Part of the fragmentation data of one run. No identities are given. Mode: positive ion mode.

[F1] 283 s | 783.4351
781.4039 3
783.4345 100

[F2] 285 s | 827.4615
89.0601 3
215.1243 2
825.4860 3
827.4634 100

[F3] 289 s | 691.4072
129.0908 5
302.1769 14
331.2019 35
332.2060 12
361.2111 9
691.4063 100

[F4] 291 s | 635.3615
89.0607 3
133.0848 5
137.1329 4
149.0277 4
199.1330 8
215.1271 5
259.1512 2
284.1612 4
449.2056 4
602.3571 3
632.3562 5
633.4031 14
635.3622 100

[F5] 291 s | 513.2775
139.0503 6
197.1163 10
215.1267 12
287.0645 6
513.2766 100

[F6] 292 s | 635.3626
89.0583 3
133.0872 5
148.0367 4
160.0768 3
185.1160 4
199.1330 22
633.3999 26
635.3608 100

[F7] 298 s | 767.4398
131.0835 2
133.0841 4
160.0806 3
199.1340 11
215.1305 5
765.4234 4
767.4408 100

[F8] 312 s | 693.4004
199.1305 7
213.1502 16
691.4000 6
693.4038 100

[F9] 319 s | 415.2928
295.2001 1
415.2924 100

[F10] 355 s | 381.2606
149.0209 2
171.0622 61
172.0684 3
173.0784 16
381.2609 100

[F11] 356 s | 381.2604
81.0703 1
137.1330 2
149.0224 12
150.0253 1
171.0618 33
172.0671 4
173.0775 8
225.0888 2
234.1154 1
381.2600 100

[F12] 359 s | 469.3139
149.0210 3
171.0611 6
173.0746 4
259.1155 44
260.1166 7
261.1299 9
401.2233 5
467.2987 49
469.3130 100

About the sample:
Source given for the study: Marine Sediment
Mass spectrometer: impact
Study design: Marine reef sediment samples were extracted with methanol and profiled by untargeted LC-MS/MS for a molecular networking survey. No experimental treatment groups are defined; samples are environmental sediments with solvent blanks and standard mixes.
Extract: 50% methanol
Material: marine reef sediment
Method: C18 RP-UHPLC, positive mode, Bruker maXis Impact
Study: SEED Sediment Samples Dec 2018
Keywords: Marine Sediment, Reef, Soil
